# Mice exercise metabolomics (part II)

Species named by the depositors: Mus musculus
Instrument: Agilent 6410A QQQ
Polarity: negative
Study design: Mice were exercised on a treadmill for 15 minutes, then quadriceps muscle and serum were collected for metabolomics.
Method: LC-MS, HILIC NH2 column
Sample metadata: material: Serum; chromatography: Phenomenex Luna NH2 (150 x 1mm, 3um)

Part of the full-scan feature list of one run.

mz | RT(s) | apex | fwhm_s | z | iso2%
409.178 | 471 | 2.1e3 | 14 | - | -
435.216 | 471 | 2.0e3 | 16 | - | -
353.142 | 471 | 1.8e3 | 16 | - | -
337.227 | 471 | 1.7e3 | 15 | - | -
181.010 | 472 | 5.8e3 | 40 | - | -
246.981 | 472 | 5.5e3 | 23 | - | -
271.094 | 472 | 2.7e3 | 25 | - | -
493.252 | 472 | 2.2e3 | 50 | - | -
479.238 | 472 | 2.2e3 | 12 | - | -
429.196 | 472 | 2.0e3 | 23 | - | -
437.206 | 472 | 1.9e3 | 13 | - | -
317.157 | 472 | 1.9e3 | 7 | - | -
457.199 | 472 | 1.8e3 | 14 | - | -
579.291 | 472 | 1.6e3 | 8 | - | -
497.241 | 472 | 1.6e3 | 20 | - | -
396.972 | 473 | 2.6e3 | 32 | - | -
485.222 | 473 | 2.1e3 | 25 | - | -
397.164 | 473 | 2.0e3 | 15 | - | -
375.183 | 473 | 1.9e3 | 23 | - | -
553.283 | 473 | 1.8e3 | 17 | - | -
199.168 | 473 | 1.8e3 | 10 | - | -
551.278 | 473 | 1.8e3 | 15 | - | -
439.197 | 473 | 1.7e3 | 5 | - | -
248.977 | 474 | 5.0e3 | 10 | - | -
330.996 | 474 | 3.3e3 | 16 | - | -
227.202 | 474 | 2.8e3 | 9 | - | -
224.167 | 474 | 2.5e3 | 34 | - | -
478.974 | 474 | 2.3e3 | 36 | - | -
521.269 | 474 | 2.3e3 | 15 | - | -
395.182 | 474 | 2.3e3 | 15 | - | -
956.975 | 474 | 1.9e3 | 153 | - | -
467.223 | 474 | 1.9e3 | 17 | - | -
569.282 | 474 | 1.9e3 | 28 | - | -
455.203 | 474 | 1.8e3 | 7 | - | -
527.251 | 474 | 1.8e3 | 11 | - | -
413.180 | 474 | 1.7e3 | 25 | - | -
379.184 | 474 | 1.7e3 | 8 | - | -
492.990 | 475 | 5.7e3 | 37 | - | -
449.231 | 475 | 2.9e3 | 29 | - | -
205.018 | 475 | 2.7e3 | 36 | - | -
333.166 | 475 | 2.7e3 | 7 | - | -
421.209 | 475 | 2.6e3 | 21 | - | -
427.179 | 475 | 2.4e3 | 22 | - | -
509.260 | 475 | 2.4e3 | 14 | - | -
505.258 | 475 | 2.4e3 | 25 | - | -
479.245 | 475 | 2.2e3 | 22 | - | -
471.213 | 475 | 2.2e3 | 16 | - | -
555.073 | 475 | 2.1e3 | 8 | - | -
411.176 | 475 | 2.1e3 | 19 | - | -
495.018 | 475 | 2.1e3 | 27 | - | -
536.930 | 475 | 2.0e3 | 24 | - | -
397.172 | 475 | 1.8e3 | 24 | - | -
585.295 | 475 | 1.8e3 | 24 | - | -
425.177 | 475 | 1.8e3 | 16 | - | -
519.270 | 475 | 1.7e3 | 14 | - | -
345.157 | 476 | 2.4e3 | 45 | - | -
113.062 | 476 | 2.1e3 | 38 | - | -
539.266 | 476 | 2.1e3 | 18 | - | -
409.188 | 476 | 2.0e3 | 24 | - | -
395.189 | 476 | 1.9e3 | 8 | - | -
445.212 | 476 | 1.8e3 | 26 | - | -
441.199 | 476 | 1.7e3 | 11 | - | -
487.243 | 476 | 1.7e3 | 24 | - | -
306.950 | 476 | 1.6e3 | 32 | - | -
529.251 | 476 | 1.6e3 | 15 | - | -
475.249 | 476 | 1.6e3 | 12 | - | -
574.992 | 477 | 5.2e3 | 34 | - | -
304.940 | 477 | 3.1e3 | 13 | - | -
407.198 | 477 | 2.7e3 | 14 | - | -
431.215 | 477 | 2.2e3 | 9 | - | -
437.214 | 477 | 1.9e3 | 34 | - | -
532.984 | 477 | 1.8e3 | 21 | - | -
469.212 | 478 | 2.8e3 | 11 | - | -
560.974 | 478 | 2.6e3 | 38 | - | -
256.236 | 478 | 2.3e3 | 8 | - | -
806.958 | 478 | 2.3e3 | 8 | - | -
495.245 | 478 | 2.1e3 | 23 | - | -
579.299 | 478 | 1.8e3 | 53 | - | -
595.306 | 478 | 1.6e3 | 13 | - | -
393.191 | 478 | 1.6e3 | 28 | - | -
501.241 | 478 | 1.6e3 | 8 | - | -
331.001 | 479 | 3.1e3 | 21 | - | -
738.982 | 479 | 3.0e3 | 22 | - | -
484.977 | 479 | 2.6e3 | 13 | - | -
453.216 | 479 | 2.3e3 | 5 | - | -
435.223 | 479 | 2.1e3 | 31 | - | -
405.205 | 479 | 2.1e3 | 32 | - | -
551.286 | 479 | 2.0e3 | 8 | - | -
700.923 | 479 | 1.9e3 | 11 | - | -
307.016 | 479 | 1.8e3 | 11 | - | -
581.307 | 479 | 1.8e3 | 26 | - | -
451.223 | 480 | 2.5e3 | 20 | - | -
389.191 | 480 | 2.2e3 | 30 | - | -
419.212 | 480 | 2.2e3 | 24 | - | -
155.071 | 480 | 2.1e3 | 67 | - | -
525.266 | 480 | 2.0e3 | 35 | - | -
555.077 | 480 | 2.0e3 | 40 | - | -
461.234 | 480 | 1.9e3 | 13 | - | -
363.176 | 480 | 1.7e3 | 8 | - | -
608.904 | 481 | 2.9e3 | 17 | - | -
469.221 | 481 | 2.9e3 | 52 | - | -
477.242 | 481 | 2.2e3 | 50 | - | -
388.949 | 481 | 2.1e3 | 32 | - | -
956.956 | 481 | 2.1e3 | 8 | - | -
614.981 | 481 | 2.0e3 | 20 | - | -
329.153 | 481 | 1.8e3 | 10 | - | -
305.157 | 481 | 1.7e3 | 6 | - | -
543.263 | 481 | 1.7e3 | 19 | - | -
176.011 | 482 | 4.2e3 | 43 | - | -
143.024 | 482 | 2.5e3 | 52 | - | -
878.939 | 482 | 1.9e3 | 7 | - | -
553.020 | 482 | 1.8e3 | 18 | - | -
337.228 | 482 | 1.7e3 | 7 | - | -
567.287 | 482 | 1.6e3 | 13 | - | -
486.972 | 482 | 1.6e3 | 8 | - | -
263.014 | 483 | 4.8e3 | 47 | - | -
446.980 | 483 | 4.3e3 | 12 | - | -
320.972 | 483 | 4.2e3 | 19 | - | -
317.161 | 483 | 1.9e3 | 9 | - | -
433.228 | 483 | 1.8e3 | 12 | - | -
224.025 | 483 | 1.8e3 | 26 | - | -
830.907 | 483 | 1.7e3 | 7 | - | -
503.246 | 483 | 1.6e3 | 17 | - | -
468.947 | 484 | 3.5e3 | 49 | - | -
176.988 | 484 | 2.7e3 | 7 | - | -
447.233 | 484 | 2.3e3 | 16 | - | -
642.976 | 484 | 2.2e3 | 33 | - | -
471.221 | 484 | 2.0e3 | 6 | - | -
358.997 | 484 | 2.0e3 | 27 | - | -
208.074 | 484 | 1.9e3 | 20 | - | -
331.145 | 484 | 1.6e3 | 6 | - | -
193.057 | 485 | 3.5e3 | 16 | - | -
666.359 | 485 | 3.2e3 | 40 | 1 | -
248.976 | 485 | 2.9e3 | 57 | - | -
716.935 | 485 | 1.8e3 | 21 | - | -
483.234 | 485 | 1.8e3 | 23 | - | -
403.203 | 485 | 1.7e3 | 6 | - | -
537.016 | 486 | 6.2e3 | 32 | - | -
348.967 | 486 | 4.7e3 | 40 | - | -
619.016 | 486 | 4.1e3 | 32 | - | -
440.997 | 486 | 2.5e3 | 29 | - | -
256.239 | 486 | 2.0e3 | 28 | - | -
672.944 | 486 | 1.6e3 | 13 | - | -
656.992 | 487 | 4.1e3 | 37 | - | -
632.949 | 487 | 4.0e3 | 43 | - | -
512.971 | 487 | 3.8e3 | 44 | - | -
102.958 | 487 | 3.4e3 | 41 | - | -
796.938 | 487 | 2.7e3 | 15 | - | -
304.940 | 487 | 2.7e3 | 30 | - | -
281.249 | 487 | 2.5e3 | 54 | - | -
227.201 | 487 | 2.4e3 | 11 | - | -
224.023 | 487 | 2.1e3 | 21 | - | -
403.195 | 487 | 2.1e3 | 26 | - | -
470.951 | 487 | 2.1e3 | 20 | - | -
463.233 | 487 | 2.0e3 | 23 | - | -
115.078 | 487 | 1.8e3 | 26 | - | -
350.963 | 487 | 1.7e3 | 43 | - | -
584.942 | 488 | 4.5e3 | 12 | - | -
550.949 | 488 | 4.5e3 | 32 | - | -
509.018 | 488 | 4.4e3 | 41 | - | -
430.970 | 488 | 4.3e3 | 44 | - | -
692.959 | 488 | 2.4e3 | 7 | - | -
413.030 | 488 | 1.7e3 | 9 | - | -
696.956 | 488 | 1.7e3 | 5 | - | -
715.018 | 489 | 5.6e3 | 27 | - | -
157.127 | 489 | 3.9e3 | 8 | - | -
209.005 | 489 | 3.3e3 | 36 | - | -
431.221 | 489 | 2.0e3 | 12 | - | -
241.219 | 489 | 1.9e3 | 40 | - | -
832.888 | 489 | 1.8e3 | 26 | - | -
890.872 | 489 | 1.8e3 | 14 | - | -
948.829 | 489 | 1.7e3 | 9 | - | -
728.873 | 489 | 1.7e3 | 17 | - | -
503.254 | 489 | 1.6e3 | 19 | - | -
309.075 | 490 | 3.4e3 | 7 | - | -
594.968 | 490 | 3.3e3 | 24 | - | -
996.987 | 490 | 2.8e3 | 7 | - | -
552.947 | 490 | 2.2e3 | 11 | - | -
570.926 | 490 | 2.1e3 | 20 | - | -
523.000 | 490 | 2.1e3 | 24 | - | -
453.217 | 490 | 1.9e3 | 14 | - | -
317.158 | 490 | 1.6e3 | 16 | - | -
406.927 | 490 | 1.6e3 | 14 | - | -
715.035 | 491 | 5.5e3 | 12 | - | -
473.074 | 491 | 3.0e3 | 46 | - | -
738.974 | 491 | 2.9e3 | 10 | - | -
797.033 | 491 | 2.5e3 | 26 | - | -
333.158 | 491 | 2.3e3 | 13 | - | -
914.873 | 491 | 1.9e3 | 13 | - | -
549.292 | 491 | 1.7e3 | 34 | - | -
446.063 | 491 | 1.6e3 | 15 | - | -
198.978 | 492 | 5.5e3 | 20 | - | -
320.972 | 492 | 4.5e3 | 50 | - | -
595.315 | 492 | 2.4e3 | 16 | - | -
205.022 | 492 | 2.0e3 | 8 | - | -
449.030 | 492 | 2.0e3 | 47 | - | -
364.059 | 492 | 1.9e3 | 31 | - | -
461.237 | 492 | 1.8e3 | 15 | - | -
417.210 | 492 | 1.7e3 | 25 | - | -
322.969 | 492 | 1.7e3 | 53 | - | -
604.999 | 492 | 1.7e3 | 21 | - | -
395.189 | 492 | 1.7e3 | 18 | - | -
856.892 | 492 | 1.6e3 | 14 | - | -
374.013 | 492 | 1.6e3 | 10 | - | -
203.022 | 493 | 5.9e3 | 8 | - | -
714.946 | 493 | 3.3e3 | 8 | - | -
748.925 | 493 | 2.8e3 | 20 | - | -
389.017 | 493 | 2.6e3 | 16 | - | -
266.963 | 493 | 2.4e3 | 30 | - | -
521.263 | 493 | 2.3e3 | 40 | - | -
471.018 | 493 | 2.1e3 | 19 | - | -
296.930 | 493 | 1.9e3 | 31 | - | -
580.955 | 493 | 1.9e3 | 11 | - | -
419.208 | 493 | 1.9e3 | 25 | - | -
437.221 | 493 | 1.7e3 | 11 | - | -
609.991 | 493 | 1.6e3 | 37 | - | -
388.030 | 494 | 5.5e3 | 40 | - | -
526.904 | 494 | 2.4e3 | 62 | - | -
186.041 | 494 | 2.1e3 | 36 | - | -
129.057 | 494 | 2.1e3 | 27 | - | -
618.931 | 494 | 2.0e3 | 7 | - | -
479.239 | 494 | 1.8e3 | 25 | - | -
528.902 | 494 | 1.8e3 | 45 | - | -
724.970 | 494 | 1.7e3 | 6 | - | -
634.937 | 494 | 1.7e3 | 7 | - | -
357.018 | 494 | 1.7e3 | 10 | - | -
431.216 | 494 | 1.6e3 | 21 | - | -
702.874 | 495 | 2.5e3 | 22 | - | -
469.212 | 495 | 2.2e3 | 7 | - | -
227.203 | 495 | 2.0e3 | 51 | - | -
866.840 | 495 | 1.8e3 | 21 | - | -
890.861 | 495 | 1.8e3 | 8 | - | -
324.922 | 495 | 1.8e3 | 41 | - | -
690.980 | 496 | 5.2e3 | 26 | - | -
230.066 | 496 | 4.9e3 | 30 | - | -
367.027 | 496 | 1.9e3 | 57 | - | -
485.003 | 497 | 3.1e3 | 12 | - | -
407.197 | 497 | 2.9e3 | 27 | - | -
527.991 | 497 | 1.9e3 | 53 | - | -
830.894 | 497 | 1.9e3 | 28 | - | -
406.925 | 497 | 1.8e3 | 34 | - | -
446.983 | 498 | 5.6e3 | 47 | - | -
666.936 | 498 | 4.1e3 | 37 | - | -
321.009 | 498 | 3.0e3 | 12 | - | -
176.045 | 498 | 2.2e3 | 13 | - | -
584.945 | 499 | 5.5e3 | 54 | - | -
403.001 | 499 | 4.2e3 | 13 | - | -
996.968 | 499 | 2.3e3 | 10 | - | -
451.231 | 499 | 2.0e3 | 25 | - | -
476.993 | 499 | 1.7e3 | 11 | - | -
581.040 | 500 | 4.8e3 | 34 | - | -
528.984 | 500 | 4.4e3 | 43 | - | -
663.042 | 500 | 3.4e3 | 22 | - | -
726.891 | 500 | 2.6e3 | 14 | - | -
595.315 | 500 | 2.6e3 | 32 | - | -
784.851 | 500 | 2.3e3 | 15 | - | -
389.184 | 500 | 1.9e3 | 14 | - | -
444.901 | 500 | 1.7e3 | 73 | - | -
614.969 | 501 | 2.5e3 | 17 | - | -
696.942 | 501 | 2.1e3 | 15 | - | -
710.856 | 501 | 1.9e3 | 12 | - | -
347.169 | 501 | 1.7e3 | 13 | - | -
529.043 | 502 | 3.7e3 | 24 | - | -
668.949 | 502 | 3.3e3 | 7 | - | -
608.904 | 502 | 3.0e3 | 10 | - | -
692.959 | 502 | 2.4e3 | 5 | - | -
668.859 | 502 | 2.3e3 | 5 | - | -
618.849 | 502 | 2.0e3 | 17 | - | -
507.266 | 502 | 1.9e3 | 18 | - | -
453.225 | 502 | 1.8e3 | 9 | - | -
728.861 | 502 | 1.8e3 | 10 | - | -
423.204 | 502 | 1.8e3 | 7 | - | -
488.929 | 502 | 1.7e3 | 31 | - | -
157.013 | 503 | 6.1e3 | 34 | - | -
340.989 | 503 | 2.3e3 | 15 | - | -
505.263 | 503 | 2.0e3 | 42 | - | -
387.191 | 503 | 1.9e3 | 8 | - | -
565.295 | 503 | 1.7e3 | 43 | - | -
754.885 | 503 | 1.7e3 | 6 | - | -
365.039 | 504 | 5.7e3 | 23 | - | -
447.042 | 504 | 5.7e3 | 22 | - | -
477.053 | 504 | 2.7e3 | 17 | - | -
595.312 | 504 | 2.6e3 | 8 | - | -
176.983 | 504 | 1.9e3 | 13 | - | -
832.871 | 504 | 1.9e3 | 10 | - | -
553.281 | 504 | 1.8e3 | 15 | - | -
555.285 | 504 | 1.8e3 | 18 | - | -
830.862 | 504 | 1.7e3 | 9 | - | -
497.241 | 504 | 1.7e3 | 22 | - | -
504.945 | 505 | 4.6e3 | 49 | - | -
283.039 | 505 | 3.7e3 | 26 | - | -
956.969 | 505 | 2.0e3 | 10 | - | -
584.859 | 505 | 2.0e3 | 49 | - | -
421.212 | 505 | 1.8e3 | 5 | - | -
732.859 | 505 | 1.7e3 | 14 | - | -
418.040 | 505 | 1.7e3 | 21 | - | -
282.976 | 506 | 4.7e3 | 63 | - | -
504.940 | 506 | 4.1e3 | 9 | - | -
395.053 | 506 | 3.2e3 | 17 | - | -
539.272 | 506 | 2.3e3 | 46 | - | -
523.270 | 506 | 2.3e3 | 52 | - | -
445.988 | 506 | 2.1e3 | 55 | - | -
200.974 | 506 | 2.1e3 | 28 | - | -
495.250 | 506 | 1.9e3 | 21 | - | -
502.943 | 507 | 6.4e3 | 59 | - | -
700.852 | 507 | 2.2e3 | 21 | - | -
525.274 | 507 | 1.9e3 | 12 | - | -
435.214 | 507 | 1.7e3 | 22 | - | -
616.954 | 507 | 1.7e3 | 31 | - | -
527.258 | 507 | 1.7e3 | 17 | - | -
203.025 | 508 | 6.6e3 | 38 | - | -
644.902 | 508 | 3.0e3 | 18 | - | -
702.854 | 508 | 2.6e3 | 19 | - | -
481.234 | 508 | 2.3e3 | 33 | - | -
449.232 | 508 | 2.1e3 | 17 | - | -
479.235 | 508 | 1.8e3 | 24 | - | -
562.901 | 509 | 3.9e3 | 49 | - | -
313.052 | 509 | 3.7e3 | 20 | - | -
315.116 | 509 | 3.5e3 | 27 | - | -
509.261 | 509 | 2.4e3 | 40 | - | -
678.825 | 509 | 2.1e3 | 11 | - | -
537.267 | 509 | 2.1e3 | 30 | - | -
463.233 | 509 | 2.0e3 | 11 | - | -
696.932 | 509 | 1.9e3 | 8 | - | -
541.278 | 509 | 1.8e3 | 26 | - | -
642.898 | 510 | 3.0e3 | 28 | - | -
421.207 | 510 | 1.9e3 | 12 | - | -
155.071 | 510 | 1.8e3 | 34 | - | -
832.859 | 510 | 1.7e3 | 8 | - | -
480.905 | 511 | 3.3e3 | 6 | - | -
215.057 | 511 | 3.1e3 | 18 | - | -
997.013 | 511 | 2.6e3 | 31 | - | -
465.234 | 511 | 2.5e3 | 56 | - | -
391.193 | 511 | 1.9e3 | 9 | - | -
357.015 | 511 | 1.9e3 | 30 | - | -
555.284 | 511 | 1.9e3 | 11 | - | -
332.973 | 511 | 1.7e3 | 14 | - | -
483.237 | 511 | 1.7e3 | 13 | - | -
216.051 | 512 | 2.9e3 | 35 | - | -
275.014 | 512 | 2.7e3 | 44 | - | -
484.985 | 512 | 1.9e3 | 8 | - | -
674.887 | 512 | 1.9e3 | 9 | - | -
551.279 | 512 | 1.8e3 | 40 | - | -
378.946 | 512 | 1.8e3 | 12 | - | -
422.939 | 513 | 6.0e3 | 38 | - | -
724.871 | 513 | 2.1e3 | 10 | - | -
567.297 | 513 | 1.9e3 | 24 | - | -
398.949 | 513 | 1.8e3 | 12 | - | -
842.793 | 513 | 1.7e3 | 8 | - | -
453.220 | 513 | 1.6e3 | 6 | - | -
394.989 | 514 | 3.0e3 | 42 | - | -
266.078 | 514 | 2.5e3 | 23 | - | -
193.009 | 514 | 2.4e3 | 61 | - | -
608.905 | 514 | 2.3e3 | 11 | - | -
250.969 | 514 | 2.3e3 | 33 | - | -
738.776 | 514 | 1.9e3 | 11 | - | -
146.065 | 514 | 1.9e3 | 40 | - | -
597.307 | 514 | 1.8e3 | 14 | - | -
437.212 | 514 | 1.7e3 | 23 | - | -
310.990 | 515 | 5.5e3 | 45 | - | -
198.976 | 515 | 5.2e3 | 54 | - | -
644.895 | 515 | 3.0e3 | 5 | - | -
480.957 | 515 | 2.1e3 | 9 | - | -
736.787 | 515 | 2.1e3 | 19 | - | -
581.300 | 515 | 1.9e3 | 42 | - | -
558.994 | 515 | 1.8e3 | 20 | - | -
507.260 | 515 | 1.7e3 | 8 | - | -
556.996 | 516 | 4.0e3 | 41 | - | -
532.954 | 516 | 3.1e3 | 39 | - | -
668.949 | 516 | 2.4e3 | 13 | - | -
730.864 | 516 | 2.0e3 | 11 | - | -
342.930 | 516 | 1.9e3 | 36 | - | -
553.270 | 516 | 1.9e3 | 16 | - | -
474.995 | 517 | 5.6e3 | 43 | - | -
256.934 | 517 | 5.1e3 | 52 | - | -
205.019 | 517 | 2.3e3 | 34 | - | -
610.987 | 517 | 2.3e3 | 12 | - | -
477.239 | 517 | 1.7e3 | 10 | - | -
702.844 | 519 | 2.7e3 | 14 | - | -
171.138 | 519 | 2.5e3 | 9 | - | -
704.847 | 519 | 1.8e3 | 12 | - | -
586.856 | 519 | 1.7e3 | 26 | - | -
450.952 | 520 | 4.1e3 | 42 | - | -
560.902 | 520 | 3.6e3 | 54 | - | -
452.948 | 520 | 3.0e3 | 41 | - | -
678.814 | 520 | 2.9e3 | 22 | - | -
592.909 | 520 | 2.2e3 | 33 | - | -
525.266 | 520 | 1.8e3 | 11 | - | -
682.786 | 520 | 1.6e3 | 16 | - | -
478.899 | 521 | 3.8e3 | 49 | - | -
370.946 | 521 | 3.6e3 | 38 | - | -
258.931 | 521 | 3.5e3 | 52 | - | -
614.955 | 521 | 2.7e3 | 35 | - | -
200.973 | 521 | 2.1e3 | 32 | - | -
484.977 | 521 | 2.0e3 | 10 | - | -
676.805 | 521 | 2.0e3 | 14 | - | -
258.994 | 521 | 1.9e3 | 27 | - | -
460.939 | 521 | 1.8e3 | 5 | - | -
286.945 | 522 | 3.2e3 | 38 | - | -
534.952 | 522 | 2.4e3 | 41 | - | -
